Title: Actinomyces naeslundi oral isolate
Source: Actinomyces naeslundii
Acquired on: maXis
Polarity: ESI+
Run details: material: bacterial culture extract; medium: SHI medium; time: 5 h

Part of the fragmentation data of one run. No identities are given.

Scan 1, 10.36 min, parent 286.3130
[286.3108, 100]|[271.2388, 13]|[147.1144, 12]|[193.9196, 11]|[201.1244, 11]|[135.0773, 10]|[141.0777, 10]|[145.1009, 10]|[269.1876, 9]|[133.1023, 9]|
[217.0587, 8]|[282.9557, 8]|[284.3354, 8]|[246.9943, 8]|[197.1310, 8]|[161.1296, 8]|[171.1144, 8]|[262.9258, 8]|[129.0692, 8]|[242.2506, 8]|
[259.2406, 8]|[261.2150, 8]|[121.0995, 7]|[149.1319, 7]|[206.0340, 7]|[221.1357, 7]|[158.9242, 7]|[128.8929, 7]|[174.0374, 7]|[245.9975, 7]|
[184.8872, 7]|[270.2302, 7]|[246.2317, 6]|[149.0956, 6]|[197.1533, 6]|[179.0003, 5]

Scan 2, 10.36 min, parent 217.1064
[217.1035, 100]|[155.0815, 14]|[158.9669, 13]|[116.9310, 12]|[135.1027, 12]|[168.9449, 10]|[159.0798, 10]|[182.9870, 9]

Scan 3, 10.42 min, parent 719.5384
[184.0730, 100]|[644.0139, 15]|[401.2337, 14]|[300.1142, 11]|[242.1081, 11]|[577.5291, 11]|[124.9959, 10]|[557.8184, 10]|[104.1048, 9]|[313.1965, 9]|
[415.1859, 9]|[614.1685, 9]|[671.7225, 9]|[460.9097, 8]|[630.9620, 8]|[661.1441, 8]|[675.3224, 8]|[395.9374, 8]|[537.2499, 8]|[596.8038, 7]|
[630.8521, 7]|[632.7730, 7]|[393.2965, 7]|[555.2221, 7]|[676.1864, 7]|[515.1283, 7]|[420.1888, 7]|[342.8647, 7]|[694.7354, 7]|[185.8246, 6]|
[635.3940, 6]|[572.8372, 6]|[645.0150, 6]|[413.2660, 6]|[471.1304, 6]|[597.9079, 6]

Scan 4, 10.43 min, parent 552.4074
[184.0727, 100]|[252.1473, 19]|[369.3341, 18]|[163.0172, 15]|[185.0675, 15]|[227.9588, 15]|[279.2054, 14]|[135.0033, 13]|[316.1726, 13]|[307.1469, 13]|
[328.2287, 13]|[383.9552, 12]|[398.8216, 12]|[390.9516, 12]|[104.1074, 12]|[105.1083, 12]|[282.9122, 12]|[168.1672, 12]|[245.1555, 12]|[504.9254, 12]|
[350.8894, 11]|[490.7874, 11]|[497.5207, 11]|[355.2009, 11]|[372.8908, 11]|[483.9117, 11]|[534.3984, 11]|[318.9518, 10]|[291.9001, 10]|[463.8497, 10]|
[291.9307, 10]|[504.2642, 10]|[550.6218, 10]|[469.7016, 9]|[488.0664, 9]|[536.3738, 9]

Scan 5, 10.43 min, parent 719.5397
[184.0721, 100]|[419.1777, 18]|[706.6939, 14]|[185.0757, 12]|[671.9391, 12]|[104.1088, 11]|[420.1929, 11]|[446.9011, 11]|[717.5066, 11]|[365.1264, 11]|
[530.3254, 11]|[677.9626, 11]|[443.1352, 11]|[124.9959, 11]|[632.7330, 11]|[134.9986, 10]|[531.1415, 10]|[716.8137, 10]|[717.4693, 10]|[557.4706, 10]|
[152.9722, 9]|[327.2199, 9]|[463.2670, 9]|[500.4682, 9]|[483.1764, 9]|[539.7577, 9]|[674.8002, 8]|[642.7639, 8]|[644.0024, 8]|[587.7322, 6]|
[304.9326, 6]|[702.5153, 6]|[362.9127, 6]|[570.8622, 6]|[675.3855, 6]|[676.9008, 6]

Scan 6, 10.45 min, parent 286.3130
[286.3096, 100]|[254.1000, 6]|[146.1047, 6]|[284.1454, 5]|[145.1081, 5]|[184.1194, 5]|[204.0960, 5]|[95.0821, 4]|[137.0994, 4]|[267.2081, 4]|
[269.2291, 4]|[199.1479, 4]|[129.0670, 4]|[257.1332, 4]|[229.1864, 4]|[253.1066, 4]|[121.1017, 4]|[227.0973, 4]|[252.9443, 4]|[161.1322, 4]|
[196.9969, 4]|[225.1311, 4]|[268.3017, 4]|[203.1393, 4]|[216.9297, 4]|[117.0667, 3]|[269.2999, 3]|[119.0887, 3]|[124.9558, 3]|[217.1613, 3]|
[161.1019, 3]|[188.9193, 3]|[195.8811, 3]|[162.0961, 3]|[208.1017, 3]|[228.9515, 3]

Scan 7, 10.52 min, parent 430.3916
[430.3861, 100]|[311.2932, 86]|[312.2944, 29]|[407.2112, 23]|[386.2556, 14]|[136.9201, 14]|[307.8589, 14]|[313.2986, 14]|[164.9158, 12]|[221.0114, 12]|
[400.4767, 12]|[352.8830, 11]|[341.1791, 11]|[313.3409, 11]|[173.1354, 11]|[113.1296, 11]|[341.2379, 11]|[184.0681, 9]|[280.8907, 9]|[246.1349, 8]|
[360.9742, 8]|[362.2117, 8]|[305.1203, 8]|[371.2556, 8]|[382.0935, 8]|[260.9320, 8]|[214.0113, 7]|[161.0182, 7]|[300.8939, 7]|[425.2134, 7]|
[267.1149, 7]|[316.8879, 7]|[378.3874, 6]|[292.0770, 5]|[342.8832, 5]|[315.8860, 4]

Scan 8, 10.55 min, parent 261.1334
[261.1296, 100]|[188.0014, 10]|[209.1221, 9]|[154.0843, 8]|[231.1793, 8]|[204.1444, 7]|[213.1620, 7]|[203.7774, 7]|[227.9708, 7]|[130.0592, 6]|
[212.8802, 6]|[259.2862, 5]|[203.1390, 5]|[201.8787, 5]|[238.9475, 5]|[221.9088, 4]

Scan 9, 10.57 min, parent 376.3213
[376.3170, 100]|[305.1447, 13]|[292.9075, 12]|[331.7499, 12]|[255.8647, 11]|[196.1235, 11]|[333.2741, 10]|[195.0909, 10]|[288.9359, 9]|[189.2040, 9]|
[346.9526, 9]|[374.2950, 8]|[355.9665, 8]|[290.9217, 8]|[253.1184, 8]|[184.0735, 8]|[374.1390, 7]|[196.1012, 6]|[298.9191, 6]|[312.9183, 6]|
[334.6853, 5]|[360.2486, 5]

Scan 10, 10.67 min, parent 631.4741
[327.2267, 100]|[328.2316, 14]|[577.9643, 12]|[327.1118, 10]|[242.1948, 10]|[466.8033, 10]|[211.1560, 10]|[325.2679, 9]|[329.2426, 9]|[501.8403, 9]|
[325.2088, 9]|[393.7860, 9]|[326.2270, 8]|[543.8759, 8]|[554.7063, 8]|[603.0969, 8]|[290.1482, 8]|[474.8656, 8]|[292.9517, 7]|[340.9470, 7]|
[330.2581, 7]|[348.2920, 7]|[530.8525, 7]|[298.1728, 7]|[400.8351, 7]|[629.3633, 7]|[341.4180, 6]|[527.8259, 6]|[531.7562, 6]|[546.8597, 6]|
[592.3391, 6]|[495.1397, 6]|[587.4427, 6]|[497.5695, 6]|[498.2667, 5]|[327.6664, 5]

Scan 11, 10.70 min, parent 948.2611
[327.2282, 100]|[325.2172, 18]|[328.2321, 18]|[932.2814, 12]|[588.9533, 6]|[674.1229, 6]|[329.2702, 6]|[806.9688, 6]|[644.0072, 6]|[573.0181, 6]|
[846.1192, 6]|[270.9798, 5]|[398.8493, 5]|[324.1956, 5]|[672.8936, 5]|[867.6917, 5]|[402.9216, 5]|[326.2141, 5]|[330.9926, 5]|[645.0032, 4]|
[334.0701, 4]|[877.3973, 4]|[646.0178, 4]|[329.2020, 4]|[640.7679, 4]|[841.3731, 4]|[323.2037, 4]|[944.0645, 4]|[695.8424, 4]|[754.7884, 4]|
[855.7271, 4]|[714.8541, 4]|[329.2408, 3]|[466.7946, 3]|[644.6882, 3]|[686.1068, 3]

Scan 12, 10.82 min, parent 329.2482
[329.2451, 100]|[327.2290, 39]|[287.3210, 9]|[319.0809, 8]|[320.9500, 7]|[287.8847, 7]|[167.9298, 7]|[292.9005, 7]|[171.1144, 6]|[300.1279, 6]|
[248.9686, 6]|[259.8561, 6]|[308.9142, 6]|[91.0504, 5]|[262.9323, 5]|[261.1248, 5]|[286.3032, 5]|[311.3184, 5]|[179.9040, 5]|[282.3166, 5]|
[308.1556, 5]|[135.0680, 5]|[247.8426, 5]|[258.8529, 4]|[327.6630, 4]|[129.9502, 4]|[263.8785, 4]|[319.8244, 4]|[187.0556, 4]|[258.1362, 4]|
[211.0143, 4]|[218.8656, 4]|[313.1964, 3]|[245.8726, 3]|[258.1682, 3]|[314.1763, 3]
